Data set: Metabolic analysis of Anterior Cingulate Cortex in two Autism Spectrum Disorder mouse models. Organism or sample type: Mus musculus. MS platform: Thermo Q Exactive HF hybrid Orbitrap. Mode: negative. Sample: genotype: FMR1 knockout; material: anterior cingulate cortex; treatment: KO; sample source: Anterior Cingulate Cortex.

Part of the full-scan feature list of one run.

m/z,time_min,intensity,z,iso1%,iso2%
635.457,14.87,5.5e5,-,-,-
552.333,14.87,4.8e5,-,-,-
856.513,14.87,3.4e5,-,-,-
256.658,14.88,1.2e6,-,-,-
253.820,14.88,1.1e6,-,-,-
411.274,14.88,9.5e5,-,-,-
1062.812,14.89,9.7e5,1,68,-
627.415,14.89,8.0e5,-,-,-
191.072,14.89,6.2e5,-,-,-
351.221,14.89,5.5e5,-,-,-
105.018,14.89,3.8e5,-,-,-
826.598,14.90,1.3e6,1,61,-
583.473,14.90,1.2e6,-,-,-
355.159,14.90,1.2e6,-,-,-
542.467,14.90,8.0e5,-,-,-
375.274,14.90,7.8e5,-,-,-
561.490,14.90,7.7e5,-,-,-
389.250,14.90,7.4e5,-,-,-
605.465,14.90,6.8e5,-,-,-
258.106,14.90,6.6e5,-,-,-
432.263,14.90,4.3e5,-,-,-
824.634,14.90,9.5e5,1,64,-
254.000,14.90,9.0e5,-,-,-
1012.797,14.90,8.4e5,-,-,-
433.333,14.90,7.5e5,-,-,-
374.277,14.90,7.2e5,-,-,-
257.675,14.90,5.7e5,-,-,-
254.810,14.90,4.8e5,-,-,-
566.347,14.91,9.9e5,-,-,-
652.294,14.91,8.0e5,-,-,-
556.319,14.91,7.5e5,-,-,-
823.634,14.91,7.2e5,-,-,-
727.451,14.91,5.0e5,-,-,-
487.169,14.91,4.1e5,-,-,-
145.094,14.91,3.2e5,-,-,-
433.193,14.92,6.8e5,-,-,-
596.358,14.95,1.1e6,1,35,-
324.292,14.95,1.0e6,-,-,-
630.379,14.95,9.0e5,-,-,-
537.490,14.95,8.6e5,-,-,-
417.242,14.95,8.3e5,-,-,-
343.141,14.95,4.3e5,-,-,-
951.471,14.96,5.2e5,-,-,-
610.428,14.96,3.6e5,-,-,-
548.407,14.96,3.3e5,-,-,-
489.278,14.98,8.0e5,-,-,-
115.943,14.98,2.7e5,-,-,-
158.939,14.99,6.3e5,-,-,-
264.034,14.99,5.4e5,-,-,-
230.940,14.99,3.3e5,-,-,-
174.024,14.99,3.1e5,-,-,-
260.046,15.01,1.0e6,-,-,-
435.134,15.01,8.9e5,-,-,-
388.278,15.01,8.7e5,-,-,-
729.384,15.01,8.7e5,-,-,-
459.208,15.01,8.5e5,-,-,-
216.039,15.01,7.8e5,-,-,-
177.017,15.01,7.3e5,-,-,-
174.952,15.01,6.1e5,-,-,-
443.281,15.01,6.0e5,-,-,-
195.027,15.01,5.9e5,-,-,-
277.051,15.01,5.7e5,-,-,-
200.859,15.01,5.6e5,-,-,-
345.263,15.01,5.3e5,-,-,-
680.446,15.01,5.2e5,-,-,-
1088.828,15.01,4.4e5,-,-,-
144.033,15.01,3.0e5,-,-,-
152.020,15.02,1.0e6,-,-,-
305.049,15.02,1.0e6,-,-,-
153.016,15.02,9.6e5,-,-,-
458.276,15.02,9.3e5,-,-,-
459.273,15.02,8.7e5,-,-,-
100.926,15.02,8.4e5,-,-,-
244.955,15.02,6.7e5,-,-,-
856.511,15.02,6.7e5,1,47,-
231.050,15.02,6.5e5,-,-,-
190.075,15.02,6.5e5,-,-,-
379.180,15.02,6.2e5,-,-,-
307.043,15.02,6.2e5,-,-,-
679.445,15.02,5.9e5,-,-,-
194.031,15.02,5.1e5,-,-,-
377.237,15.02,4.7e5,-,-,-
208.047,15.02,4.7e5,-,-,-
1038.813,15.02,4.0e5,1,85,-
132.013,15.02,3.9e5,-,-,-
151.021,15.02,3.8e5,-,-,-
114.934,15.02,3.1e5,-,-,-
917.479,15.02,2.9e5,-,-,-
235.038,15.02,2.8e5,-,-,-
901.682,15.03,1.3e6,-,-,-
413.273,15.03,1.2e6,-,-,-
233.043,15.03,1.1e6,-,-,-
342.271,15.03,9.4e5,-,-,-
306.046,15.03,8.5e5,-,-,-
401.290,15.03,6.9e5,-,-,-
234.043,15.03,6.8e5,-,-,-
754.469,15.03,5.6e5,-,-,-
133.010,15.03,5.2e5,-,-,-
276.054,15.03,5.1e5,-,-,-
176.020,15.03,4.9e5,-,-,-
